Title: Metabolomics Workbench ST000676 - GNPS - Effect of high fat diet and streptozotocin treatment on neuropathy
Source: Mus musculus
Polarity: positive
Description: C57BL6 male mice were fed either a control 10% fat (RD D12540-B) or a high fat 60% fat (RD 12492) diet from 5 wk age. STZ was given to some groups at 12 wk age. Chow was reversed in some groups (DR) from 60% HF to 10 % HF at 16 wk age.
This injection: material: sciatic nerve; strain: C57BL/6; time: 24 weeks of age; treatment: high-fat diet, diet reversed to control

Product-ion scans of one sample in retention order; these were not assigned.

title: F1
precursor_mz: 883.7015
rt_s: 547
872.7110  100
883.6974  27
835.6169  12
184.0732  8
711.6263  6
873.7117  5
689.6436  2
//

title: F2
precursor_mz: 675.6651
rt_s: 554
640.6280  100
360.3522  22
675.6655  10
658.6388  3
//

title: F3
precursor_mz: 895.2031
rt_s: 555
835.6182  100
711.6250  74
836.6219  37
895.1928  32
689.6428  25
712.6268  21
146.9809  9
690.6478  6
891.8368  4
//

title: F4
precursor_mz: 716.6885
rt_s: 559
716.6886  100
601.5193  16
59.0619  15
339.2909  9
575.4976  7
378.2735  2
609.2394  2
575.5355  2
699.5015  1
714.4072  1
432.3289  1
325.2811  1
699.3904  1
699.4885  1
606.5582  1
184.0713  1
//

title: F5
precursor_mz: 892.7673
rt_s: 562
892.7773  100
575.5018  77
857.7587  54
833.6013  37
603.5345  30
601.5194  28
709.6085  26
577.5209  24
875.7621  18
593.4990  7
619.5303  6
872.7178  4
504.3535  4
339.2960  4
873.7034  4
889.8182  3
184.0718  3
839.7505  3
578.5179  3
687.6103  3
687.6436  3
707.6041  3
573.4899  3
890.6016  3
875.8040  3
505.3534  3
//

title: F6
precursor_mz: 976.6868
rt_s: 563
976.6920  100
894.6910  54
835.6160  6
711.6164  3
//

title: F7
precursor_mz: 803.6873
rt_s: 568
803.6757  100
413.2667  26
662.6177  13
367.3766  9
366.3730  8
184.0724  7
339.2903  6
688.6281  6
340.2937  5
641.6319  3
785.6528  2
743.6082  1
786.6154  1
623.6125  1
532.4431  1
745.6006  1
688.6631  1
661.5989  1
548.4749  1
547.4580  1
59.0611  1
785.7002  1
786.6633  1
185.0725  1
661.6362  1
301.1407  1
785.6094  1
491.3384  1
//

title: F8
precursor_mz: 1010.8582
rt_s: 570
992.8511  100
1010.8483  64
592.5659  11
574.5569  11
264.2676  3
602.5901  2
//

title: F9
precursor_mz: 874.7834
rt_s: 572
689.6438  100
184.0729  91
185.0759  27
871.9225  11
186.0776  10
575.5034  6
601.5195  5
//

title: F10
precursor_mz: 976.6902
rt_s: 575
894.6920  100
976.6971  56
264.2686  16
835.6199  11
558.5577  8
530.5284  7
184.0719  6
711.6313  3
576.5701  3
908.7150  2
548.5389  2
//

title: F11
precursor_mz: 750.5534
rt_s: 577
750.5502  100
715.6578  10
451.4159  7
339.2903  6
88.1125  4
707.5108  2
733.6581  1
627.5254  1
587.5613  1
609.5419  1
707.4833  1
361.2682  1
390.2747  1
715.6082  1
164.0093  1
652.5423  1
635.5894  1
733.6940  1
549.5002  1
484.2881  1
//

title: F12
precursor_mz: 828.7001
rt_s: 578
828.6996  100
810.6777  25
648.6313  10
573.4913  9
687.6346  9
630.6230  7
557.4599  4
531.4464  4
811.6896  4
571.4741  3
533.4582  3
666.6425  3
599.5106  3
264.2675  3
184.0747  3
555.4409  2
768.5170  2
585.4986  2
221.1901  2
741.4619  1
768.5414  1
770.6218  1
339.2893  1
713.6469  1
252.2749  1
666.6840  1
793.6540  1
782.5669  1
//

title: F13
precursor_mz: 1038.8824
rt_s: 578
1038.8782  100
612.5933  31
427.3055  21
1020.8813  21
594.5831  12
638.6091  6
620.6001  5
577.5174  4
640.6230  3
1003.8683  3
429.3204  2
401.2892  2
409.2944  2
595.5309  2
313.2738  2
339.2899  2
391.2849  2
610.5762  2
1021.8754  1
602.5870  1
265.2548  1
373.2728  1
592.5602  1
622.6171  1
239.2355  1
383.2804  1
985.7534  1
576.5735  1
//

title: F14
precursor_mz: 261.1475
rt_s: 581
98.9730  100
159.0306  41
160.0368  29
99.9779  19
140.0027  18
201.0596  16
158.9986  14
152.0996  14
140.9965  9
201.0511  5
160.0638  5
109.0650  4
//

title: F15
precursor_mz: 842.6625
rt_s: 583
545.4561  100
571.4714  89
599.5031  63
825.6986  61
547.4707  53
601.5153  26
573.4802  17
543.4379  11
597.4865  10
184.0718  10
807.6865  8
575.5001  7
840.0305  5
261.2210  5
337.2737  3
263.2366  3
311.2583  3
//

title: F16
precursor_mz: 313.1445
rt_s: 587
149.0230  100
91.0550  61
313.1420  46
205.0871  19
121.0295  4
296.2176  4
296.1898  3
239.0691  3
281.2427  3
277.2238  3
229.1207  3
269.0262  2
//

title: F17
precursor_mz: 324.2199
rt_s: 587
324.2158  100
149.0220  69
279.1588  46
205.0856  20
282.1832  8
307.1852  7
223.1058  6
279.1810  4
86.0967  4
231.1526  2
//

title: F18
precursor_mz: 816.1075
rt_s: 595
184.0719  100
185.0777  3
653.6732  2
797.7154  2
124.9983  2
813.0931  2
//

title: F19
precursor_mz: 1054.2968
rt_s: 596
1054.2927  100
1035.8943  17
1030.8936  9
355.0677  7
281.0512  5
577.1371  5
503.1049  4
429.0833  4
652.6498  3
1035.9531  3
635.6186  3
1036.8562  2
1037.2883  2
221.0791  2
341.0238  2
1048.9005  2
1030.9406  2
295.1031  2
265.2731  2
604.5967  2
1035.8385  1
586.5738  1
634.6189  1
616.5937  1
264.2639  1
207.0327  1
653.6045  1
630.6179  1
//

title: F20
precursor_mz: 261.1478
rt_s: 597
98.9732  100
159.0371  57
140.0005  53
177.0508  30
99.9771  23
220.0914  22
54.9844  11
201.1320  11
159.9998  10
159.0016  9
//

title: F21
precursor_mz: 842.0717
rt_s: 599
184.0702  100
577.5165  18
575.5005  11
422.4305  11
423.4439  10
823.7080  10
521.4544  8
545.4497  6
839.0247  6
547.4672  5
823.6564  4
823.7280  3
185.0776  3
//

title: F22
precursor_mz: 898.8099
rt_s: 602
601.5096  100
600.5066  93
881.7515  88
599.5020  43
603.5248  13
598.4907  12
602.5225  11
863.7457  7
184.0727  6
895.9104  4
597.4877  3
263.2356  3
264.2388  3
880.7486  3
338.2776  2
337.2745  2
//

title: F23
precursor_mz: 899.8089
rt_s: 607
882.7599  100
602.5213  96
601.5160  73
600.5067  67
599.5004  44
603.5248  24
604.5296  20
598.4911  12
864.7522  8
184.0725  6
896.9053  5
881.7577  4
628.5323  4
263.2356  3
577.5121  3
576.5041  3
627.5270  3
574.4891  3
575.4922  2
597.4902  2
//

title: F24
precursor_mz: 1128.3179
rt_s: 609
1128.3129  100
1109.9480  15
429.0851  8
355.0695  7
281.0507  4
1111.2848  2
503.1038  2
369.1230  2
221.0824  2
341.0184  2
1110.9774  2
264.2664  2
1110.9373  1
577.1204  1
415.0366  1
633.6318  1
1111.3236  1
207.0312  1
355.0959  1
295.0944  1
633.6556  1
614.6273  1
503.1297  1
266.9932  1
//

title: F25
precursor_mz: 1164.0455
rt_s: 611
1164.0470  100
1058.9310  62
1076.9393  22
632.6313  10
650.6502  3
427.3011  2
614.6363  1
614.6078  1
//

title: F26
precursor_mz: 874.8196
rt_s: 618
575.5008  100
601.5150  57
603.5322  56
577.5133  55
857.7522  36
576.5056  27
600.5065  20
689.6430  18
574.4906  17
579.5243  10
578.5215  10
602.5225  9
184.0728  7
573.4865  7
599.5009  6
839.7405  5
605.5370  4
871.9830  3
604.5361  2
339.2882  2
263.2352  2
265.2519  2
//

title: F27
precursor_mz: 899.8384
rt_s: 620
882.7609  100
602.5210  95
600.5062  92
601.5181  69
599.5034  65
604.5375  46
603.5352  25
626.5234  21
576.5073  19
864.7516  15
578.5229  14
575.5030  12
577.5190  10
628.5375  9
896.9150  8
598.4905  8
625.5186  7
339.2896  6
261.2218  6
263.2370  5
550.4918  5
627.5319  4
340.2928  4
597.4878  4
549.4883  3
337.2737  3
265.2532  3
881.7621  3
//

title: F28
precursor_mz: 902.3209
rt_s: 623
602.5216  100
603.5282  52
604.5367  49
601.5184  46
605.5381  17
884.7789  11
885.7765  10
902.3256  4
184.0729  3
597.8660  2
//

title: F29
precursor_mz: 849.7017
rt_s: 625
576.5054  100
575.5018  76
550.4905  61
578.5203  60
552.5052  55
549.4871  45
577.5174  39
551.5024  39
604.5384  20
832.7476  10
603.5349  8
847.0601  5
263.2361  4
548.4758  4
313.2742  3
239.2358  3
264.2397  2
547.4704  2
//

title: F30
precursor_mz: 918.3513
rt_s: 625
613.8903  100
918.3516  93
614.8976  26
612.8846  25
611.9308  2
915.4199  2
//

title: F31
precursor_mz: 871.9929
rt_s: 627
184.0726  100
185.0755  8
687.6251  6
686.6091  5
575.4979  5
600.4950  4
573.5066  3
686.6263  3
868.9119  3
599.4971  3
599.5291  2
//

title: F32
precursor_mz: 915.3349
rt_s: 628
915.3320  100
611.8788  56
610.8723  54
612.8856  37
613.8909  15
609.8650  6
614.8912  2
//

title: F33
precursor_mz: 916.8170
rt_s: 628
612.8850  100
613.8913  65
611.8793  40
916.8190  27
614.8945  8
610.8702  4
//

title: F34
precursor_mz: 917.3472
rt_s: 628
917.3448  100
612.8843  89
613.8917  70
611.8801  18
614.8964  12
914.4124  3
//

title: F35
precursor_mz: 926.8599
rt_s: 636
603.5341  100
627.5344  89
605.5497  89
909.7921  57
625.5188  33
653.5499  25
577.5177  25
339.2880  15
629.5497  14
287.2365  10
601.5182  8
289.2524  6
891.7787  6
341.3057  6
269.2257  5
203.1774  5
923.8633  5
271.2405  4
599.5062  4
579.5287  4
315.2660  3
265.2514  3
313.2704  2
631.5670  2
205.1939  2
//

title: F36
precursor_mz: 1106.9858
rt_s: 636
1088.9797  100
1106.9801  78
632.6381  13
660.6793  4
876.8106  4
264.2671  3
604.5942  3
577.5125  3
1089.9468  2
//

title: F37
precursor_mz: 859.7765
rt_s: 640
577.5180  100
603.5333  64
184.0727  33
579.5283  13
575.5012  10
841.7592  9
602.5200  6
674.6118  5
562.5172  4
185.0748  4
605.5460  4
561.5262  4
313.2726  3
//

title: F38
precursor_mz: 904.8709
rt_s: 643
605.5413  100
604.5367  89
603.5303  67
602.5223  32
607.5561  29
606.5534  26
887.7983  21
601.5184  10
631.5610  9
577.5157  7
901.9318  4
630.5526  4
869.7812  3
579.5242  3
578.5207  2
265.2517  2
//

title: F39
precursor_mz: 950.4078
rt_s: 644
950.4113  100
645.9490  36
613.8937  18
612.8865  3
646.9549  2
644.9286  2
614.8932  2
//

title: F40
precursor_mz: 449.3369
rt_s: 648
449.3407  100
59.0629  55
368.3379  5
171.1459  3
386.3450  2
368.3496  2
59.0864  2
58.8880  1
202.1608  1
//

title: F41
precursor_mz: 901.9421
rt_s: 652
602.5218  100
601.5195  51
604.5366  51
603.5342  31
884.7741  26
184.0723  22
185.0749  3
265.2521  2
866.7675  2
600.5098  2
//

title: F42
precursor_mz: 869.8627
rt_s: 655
581.5411  100
582.5438  83
580.5381  61
579.5348  15
//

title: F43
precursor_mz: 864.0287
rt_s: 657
564.5421  100
590.5568  66
563.5380  52
589.5509  29
846.7991  23
578.5209  17
577.5162  8
604.5358  7
592.5730  4
603.5324  2
//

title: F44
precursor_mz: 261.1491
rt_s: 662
98.9737  100
160.0373  79
244.1632  61
141.0026  56
159.0322  39
244.0761  37
140.0088  28
261.1505  25
201.1350  22
201.0609  22
88.1109  15
//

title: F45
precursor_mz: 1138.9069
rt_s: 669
1138.9120  100
502.2892  36
752.5546  29
459.2442  4
414.2711  1
//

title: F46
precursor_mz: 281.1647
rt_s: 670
151.0275  100
150.0259  85
149.0225  55
281.1634  23
207.0914  16
206.0870  7
122.0322  5
121.0289  3
123.0325  3
205.0836  3
//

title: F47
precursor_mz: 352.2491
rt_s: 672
74.0976  100
352.2505  52
88.1147  2
//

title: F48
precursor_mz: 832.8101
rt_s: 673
832.8069  100
535.5434  45
559.5444  33
561.5551  5
691.6496  5
815.7875  3
647.5811  3
533.5265  3
647.6050  3
774.6265  2
184.0711  2
774.5208  2
745.4746  2
649.5104  1
633.6030  1
774.5785  1
717.6984  1
717.6675  1
815.8529  1
//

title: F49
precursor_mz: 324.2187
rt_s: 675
324.2204  100
149.0229  66
279.1582  51
205.0864  21
102.1298  4
181.0609  3
88.1080  3
127.0854  3
223.1114  3
//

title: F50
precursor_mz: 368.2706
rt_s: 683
88.1120  100
368.2678  66
89.1156  44
90.1187  6
199.9634  5
323.3131  4
102.0911  2
102.1288  2
//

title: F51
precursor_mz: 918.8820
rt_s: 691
918.8730  100
619.6031  67
831.5883  18
621.6194  14
603.5351  11
645.6176  10
901.8597  9
617.5859  5
836.6779  3
647.6315  3
619.5338  2
591.5729  2
613.8940  2
//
